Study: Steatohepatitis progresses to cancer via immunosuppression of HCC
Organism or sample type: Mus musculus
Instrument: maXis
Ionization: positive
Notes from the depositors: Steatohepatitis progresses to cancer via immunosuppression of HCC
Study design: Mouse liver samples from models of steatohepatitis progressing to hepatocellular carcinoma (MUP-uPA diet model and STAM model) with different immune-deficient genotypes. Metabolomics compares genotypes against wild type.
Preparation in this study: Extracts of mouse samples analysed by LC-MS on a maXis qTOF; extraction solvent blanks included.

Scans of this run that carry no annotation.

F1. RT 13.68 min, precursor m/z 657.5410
657.5431: I = 999
655.5261: I = 775
282.2788: I = 234
638.6110: I = 127
639.6165: I = 109
655.6379: I = 81
592.5279: I = 78
586.5098: I = 77
654.4541: I = 70
264.2813: I = 50
654.5206: I = 47
596.8243: I = 43
655.4550: I = 43
310.3141: I = 41
619.5607: I = 41
638.4540: I = 39
530.7769: I = 37
83.0830: I = 36

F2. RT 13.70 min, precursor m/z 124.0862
124.0864: I = 999
124.0378: I = 150
123.0909: I = 136
123.0519: I = 29
123.9622: I = 29

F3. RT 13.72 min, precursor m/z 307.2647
305.1621: I = 999
305.3104: I = 906
179.1457: I = 721
121.1008: I = 537
80.9484: I = 481
305.1284: I = 481
155.0013: I = 462
244.2179: I = 462
261.2162: I = 444
188.0835: I = 426
265.0216: I = 407
197.1564: I = 333
239.1277: I = 333

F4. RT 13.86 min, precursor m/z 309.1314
309.1330: I = 999
307.2596: I = 140
81.0667: I = 100
131.0804: I = 97
121.1015: I = 93
107.0840: I = 86
168.1762: I = 86
151.1075: I = 82
109.1031: I = 72
203.0937: I = 72
272.1414: I = 72
186.1617: I = 61
203.0146: I = 54

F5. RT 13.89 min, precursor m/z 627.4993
627.4933: I = 999
560.5026: I = 225
625.3939: I = 147
343.0128: I = 63
604.9113: I = 57
615.6182: I = 50
625.5804: I = 48
321.2409: I = 47
625.9428: I = 47
350.3829: I = 46
359.0241: I = 44
607.5844: I = 44
547.2674: I = 43
624.6130: I = 43
264.2741: I = 41
481.9859: I = 41
608.2603: I = 41
95.0858: I = 38

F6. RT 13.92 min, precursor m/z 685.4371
685.4355: I = 999
683.5629: I = 358
664.6183: I = 92
682.6028: I = 51
682.5203: I = 48
251.2334: I = 47
282.2773: I = 47
648.6293: I = 47
671.1165: I = 38
467.5533: I = 37
268.1451: I = 36
683.6505: I = 36
252.2720: I = 34
434.3721: I = 34
199.1396: I = 30
226.0447: I = 30
359.2554: I = 30
495.2616: I = 30

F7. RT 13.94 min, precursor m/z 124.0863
124.0864: I = 999
124.0394: I = 121
123.0924: I = 60
123.9606: I = 28

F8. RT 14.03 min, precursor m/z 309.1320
309.1335: I = 999
307.2661: I = 299
81.0689: I = 187
123.1169: I = 183
243.1964: I = 156
242.1002: I = 152
204.0918: I = 147
241.1123: I = 134
248.2474: I = 129
173.1245: I = 120
237.1484: I = 120
268.2954: I = 107
307.1848: I = 76
307.2112: I = 76
252.1409: I = 67
132.0881: I = 58
207.0883: I = 54

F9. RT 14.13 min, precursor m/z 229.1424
229.1418: I = 999
145.9576: I = 105
163.9657: I = 97
190.0960: I = 72
118.9627: I = 53
183.9760: I = 53
184.8875: I = 53
181.9757: I = 36
149.0705: I = 34

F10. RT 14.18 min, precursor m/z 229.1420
229.1382: I = 999
163.9640: I = 234
83.0838: I = 115
130.0880: I = 105
119.9752: I = 101
189.1158: I = 80
184.8847: I = 66
148.0905: I = 63
165.9675: I = 59
154.1225: I = 56

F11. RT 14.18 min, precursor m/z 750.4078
709.3813: I = 999
710.3845: I = 577
711.3871: I = 429
712.3824: I = 268
693.3457: I = 112
713.4034: I = 86
184.0723: I = 85
710.3196: I = 82
694.3560: I = 67
695.3442: I = 67
746.1802: I = 51
655.3201: I = 47
387.2119: I = 46
487.1958: I = 44
748.6183: I = 42
712.2979: I = 40
613.5708: I = 39
694.3015: I = 39

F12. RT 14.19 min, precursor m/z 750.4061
709.3801: I = 999
710.3804: I = 497
711.3814: I = 419
712.3865: I = 124
693.3513: I = 82
748.4856: I = 46
747.5010: I = 44
694.3519: I = 38
750.3956: I = 38
184.0761: I = 38
132.0992: I = 36
747.6041: I = 33

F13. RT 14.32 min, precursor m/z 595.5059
595.5109: I = 999
310.3085: I = 107
593.9155: I = 92
281.8292: I = 82
593.3637: I = 72
121.1007: I = 55
529.7490: I = 55
576.5756: I = 55
592.4315: I = 55
123.1173: I = 53
593.3458: I = 52
553.2985: I = 50
592.5209: I = 50
328.3185: I = 45
259.0658: I = 42
292.3039: I = 38
574.5347: I = 38
287.2163: I = 37

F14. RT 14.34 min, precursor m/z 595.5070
595.5078: I = 999
576.5583: I = 79
328.3189: I = 70
280.3042: I = 59
264.2728: I = 54
279.2787: I = 50
298.3124: I = 48
575.5358: I = 48
592.5561: I = 43
353.3348: I = 41
219.2145: I = 40
181.0819: I = 37
220.1038: I = 36
240.2713: I = 36
311.3123: I = 36
122.1047: I = 34
282.2488: I = 33
312.2815: I = 33

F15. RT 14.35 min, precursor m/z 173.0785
173.0765: I = 999
171.1010: I = 130
90.9751: I = 86

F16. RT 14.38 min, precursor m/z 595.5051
595.5088: I = 999
328.3169: I = 76
593.4841: I = 71
236.2460: I = 67
593.3471: I = 44
592.5189: I = 40
593.5719: I = 35
577.5715: I = 34
292.3026: I = 32
529.5105: I = 32
538.5441: I = 31
592.4164: I = 30
593.2135: I = 30
425.4040: I = 29
161.1244: I = 28
576.5831: I = 28
580.5385: I = 28
262.2500: I = 26

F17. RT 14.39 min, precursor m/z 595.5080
595.5026: I = 999
576.5709: I = 104
310.3124: I = 88
328.3210: I = 59
536.3488: I = 59
264.2789: I = 56
292.3049: I = 53
593.3693: I = 47
377.3773: I = 46
301.2987: I = 41
425.3971: I = 38
575.5534: I = 38
149.1280: I = 35
340.2964: I = 34
593.6198: I = 34
123.1117: I = 32
425.3774: I = 31
593.4654: I = 31

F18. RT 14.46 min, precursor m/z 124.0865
124.0871: I = 999
118.8961: I = 11

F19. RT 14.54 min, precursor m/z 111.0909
111.0904: I = 999
97.0084: I = 117

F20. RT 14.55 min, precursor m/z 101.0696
101.0696: I = 999
101.0182: I = 46
100.0746: I = 39
100.8846: I = 24

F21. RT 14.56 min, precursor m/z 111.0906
111.0916: I = 999
98.0079: I = 186
109.0215: I = 113

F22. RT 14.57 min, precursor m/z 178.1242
178.1255: I = 999
119.0493: I = 252
124.0844: I = 112
137.1089: I = 103
123.0910: I = 72
138.1143: I = 65

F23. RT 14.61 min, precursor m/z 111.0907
111.0916: I = 999
107.0134: I = 86
78.9977: I = 79
88.0065: I = 79
106.0142: I = 74

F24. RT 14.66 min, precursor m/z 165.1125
165.1160: I = 999
83.0574: I = 272
148.0871: I = 206
120.0812: I = 170
84.0630: I = 92
107.0537: I = 85
122.0661: I = 75
123.0899: I = 72
145.9494: I = 72
118.9640: I = 65
124.0847: I = 65
123.0697: I = 62
147.0910: I = 56

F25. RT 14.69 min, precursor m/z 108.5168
87.0005: I = 999
96.0077: I = 966
77.9991: I = 799
98.0111: I = 699
86.0070: I = 355
106.0102: I = 311
97.0061: I = 244
98.9487: I = 244

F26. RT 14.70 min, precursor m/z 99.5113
97.0081: I = 999
88.0036: I = 559
98.0057: I = 338
89.0007: I = 115
74.9333: I = 96
91.0059: I = 85
78.9998: I = 64
93.0000: I = 44

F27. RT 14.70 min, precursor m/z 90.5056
87.0028: I = 999
88.0028: I = 520
89.0010: I = 331
77.9990: I = 170
86.9560: I = 112
74.9356: I = 55

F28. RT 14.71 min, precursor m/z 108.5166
87.0021: I = 999
98.0119: I = 778
96.0084: I = 657
87.9991: I = 232
89.0075: I = 163
78.9978: I = 96
97.9809: I = 89
82.9921: I = 87
97.0083: I = 76
100.0113: I = 67
86.0571: I = 65
105.0124: I = 65
92.9467: I = 63
106.0127: I = 60
97.0275: I = 54
97.9488: I = 54
76.9994: I = 45
89.9878: I = 38

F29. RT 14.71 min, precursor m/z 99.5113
97.0088: I = 999
88.0034: I = 973
98.0061: I = 596
87.0062: I = 305
96.0087: I = 279
89.0014: I = 245
92.9459: I = 121
90.9405: I = 98
89.0734: I = 92
78.9988: I = 78
88.9624: I = 66
93.9538: I = 52

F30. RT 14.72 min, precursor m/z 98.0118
88.0028: I = 999
87.0007: I = 408
87.9844: I = 228
78.9966: I = 131
95.9754: I = 127
92.9985: I = 123
98.0110: I = 114
74.9352: I = 110
88.0288: I = 110

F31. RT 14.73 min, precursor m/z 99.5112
97.0088: I = 999
96.0074: I = 543
87.0022: I = 327
88.0032: I = 321
98.0058: I = 210
90.9459: I = 65
90.0062: I = 45
92.9446: I = 45
93.9987: I = 36
90.9930: I = 34
89.0084: I = 32

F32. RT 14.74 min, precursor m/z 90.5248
87.0032: I = 999
88.0036: I = 733
88.0223: I = 363
79.0155: I = 183
89.0004: I = 164
77.0165: I = 94
77.9963: I = 81
85.9394: I = 76
83.9948: I = 63
87.0267: I = 55

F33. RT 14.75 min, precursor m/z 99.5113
97.0085: I = 999
88.0027: I = 439
96.0092: I = 398
87.0037: I = 357
78.9983: I = 124
88.0228: I = 111
98.0069: I = 88
74.9357: I = 60
95.9788: I = 60
93.0036: I = 57
89.0022: I = 51
92.9476: I = 50

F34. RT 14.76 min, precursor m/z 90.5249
87.0026: I = 999
88.0239: I = 690
88.0030: I = 565
77.9959: I = 147
89.0031: I = 118
78.9947: I = 114
76.9327: I = 39

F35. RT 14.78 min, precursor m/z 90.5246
87.0032: I = 999
88.0220: I = 375
79.0159: I = 300
77.9981: I = 249
88.0026: I = 210
88.9897: I = 66
84.9408: I = 43

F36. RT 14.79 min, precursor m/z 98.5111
87.0029: I = 999
96.0082: I = 566
97.0089: I = 179
88.0050: I = 145
77.9970: I = 108
89.0093: I = 94
90.0053: I = 94
90.9454: I = 91
82.9964: I = 80
92.9465: I = 80
91.0082: I = 77
86.0456: I = 74
78.9957: I = 65
81.9576: I = 48
88.0259: I = 31

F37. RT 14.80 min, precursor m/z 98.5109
96.0082: I = 999
87.0027: I = 851
97.0075: I = 369
77.9963: I = 291
95.0099: I = 178
89.0020: I = 139
87.0425: I = 78

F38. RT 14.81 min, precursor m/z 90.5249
87.0022: I = 999
88.0213: I = 500
88.0024: I = 251
77.9971: I = 173
79.0165: I = 141
86.0149: I = 56

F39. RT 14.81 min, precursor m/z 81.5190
79.0170: I = 999
76.5140: I = 641
76.1358: I = 65
76.5530: I = 59
79.5176: I = 59
76.6170: I = 54
76.7829: I = 40

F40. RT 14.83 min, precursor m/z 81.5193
79.0166: I = 999
76.5130: I = 563
77.0140: I = 84
79.5154: I = 80

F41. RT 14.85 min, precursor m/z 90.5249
87.0026: I = 999
88.0027: I = 123
79.0182: I = 119
88.0211: I = 117
82.9957: I = 85

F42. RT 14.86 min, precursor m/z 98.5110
96.0073: I = 999
87.0034: I = 969
77.9986: I = 240
90.9476: I = 96
86.0060: I = 74
97.0082: I = 59
88.0211: I = 57
96.9923: I = 50
76.9992: I = 49
96.0624: I = 39

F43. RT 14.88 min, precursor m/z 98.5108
96.0074: I = 999
87.0027: I = 908
77.9978: I = 122
90.9460: I = 120
86.0034: I = 103
97.0070: I = 82
95.0087: I = 77
88.0180: I = 43

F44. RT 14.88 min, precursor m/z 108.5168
87.0025: I = 999
96.0082: I = 462
77.9967: I = 176
86.0051: I = 44
95.0153: I = 43
105.0154: I = 37

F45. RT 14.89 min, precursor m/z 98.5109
87.0029: I = 999
96.0080: I = 686
77.9966: I = 128
95.0082: I = 70
97.0099: I = 56
90.9479: I = 31

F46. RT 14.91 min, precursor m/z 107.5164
93.0186: I = 999
86.0064: I = 870
84.0129: I = 504
95.0106: I = 366
95.0318: I = 172
95.1146: I = 164
98.0144: I = 164
88.9516: I = 129
98.9721: I = 90

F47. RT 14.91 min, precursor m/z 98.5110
87.0028: I = 999
96.0080: I = 796
77.9977: I = 119
86.0043: I = 103
90.9445: I = 86
97.0090: I = 63
88.0029: I = 57
82.9925: I = 47
86.9821: I = 42
90.0777: I = 33

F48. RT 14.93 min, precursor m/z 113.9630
113.9627: I = 999
90.9466: I = 309
100.9425: I = 60
108.9581: I = 46
97.9678: I = 16
90.0008: I = 16
102.0106: I = 11

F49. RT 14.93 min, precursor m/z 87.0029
84.0135: I = 999
87.0017: I = 313
77.0003: I = 306
83.0144: I = 261
82.9794: I = 157
85.0055: I = 142

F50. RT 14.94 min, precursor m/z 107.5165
93.0193: I = 999
86.0055: I = 520
95.0098: I = 278
76.9996: I = 113
84.0117: I = 111
98.0170: I = 106
104.0198: I = 100
105.0292: I = 98
97.9505: I = 82
95.9994: I = 75
84.0410: I = 67
98.9508: I = 64
87.0893: I = 36
89.9482: I = 36

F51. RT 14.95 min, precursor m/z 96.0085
87.0030: I = 999
96.0087: I = 374
77.9977: I = 134
93.0204: I = 63
90.9457: I = 49

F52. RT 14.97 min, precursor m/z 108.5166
87.0031: I = 999
96.0090: I = 406
99.9467: I = 139
77.9968: I = 98
86.0055: I = 75
97.0083: I = 63
105.0145: I = 61
88.0042: I = 40
95.0101: I = 37
90.9466: I = 35
93.0197: I = 34
98.0141: I = 33

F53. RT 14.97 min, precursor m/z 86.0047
86.0055: I = 999
77.9986: I = 224
84.0801: I = 168
74.9334: I = 126

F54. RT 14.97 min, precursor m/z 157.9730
150.9709: I = 999
155.9737: I = 912
132.9576: I = 871
114.9698: I = 605
90.9465: I = 543
113.9613: I = 506
141.9610: I = 460
131.9717: I = 452
128.9504: I = 394
97.9666: I = 340
115.9746: I = 274
142.9546: I = 261
118.9404: I = 245
155.9500: I = 178
116.9908: I = 174
146.9581: I = 170
91.9512: I = 158
112.9873: I = 149

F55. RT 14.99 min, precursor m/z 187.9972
164.9860: I = 999
119.9721: I = 538
163.9408: I = 434
181.9502: I = 385
135.9450: I = 273
118.9464: I = 221
98.9767: I = 218
164.0292: I = 207
134.9957: I = 191
116.9834: I = 188
95.0839: I = 175
114.9715: I = 175
174.9748: I = 156
116.9651: I = 153
131.9719: I = 139
158.9831: I = 131
108.9590: I = 126
121.9666: I = 126

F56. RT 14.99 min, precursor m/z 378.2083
355.1954: I = 999
335.1674: I = 420
337.1806: I = 372
329.2019: I = 186
337.2083: I = 186
90.9468: I = 154
167.0157: I = 137
336.1740: I = 135
227.0481: I = 129
82.9559: I = 127
357.1986: I = 124
353.1965: I = 110
184.9933: I = 102
256.0791: I = 97
165.0414: I = 83
313.2094: I = 83
359.1860: I = 81
166.9728: I = 78

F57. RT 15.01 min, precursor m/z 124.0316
99.9490: I = 999
113.9628: I = 857
117.9582: I = 337
84.9576: I = 272
109.9427: I = 174
116.9716: I = 142
122.0242: I = 136
78.0323: I = 133
115.9450: I = 118
107.9496: I = 103
83.0550: I = 100
81.9351: I = 98
85.0033: I = 98
90.9511: I = 92
105.0646: I = 92
100.9429: I = 83
106.0011: I = 83
107.0554: I = 80
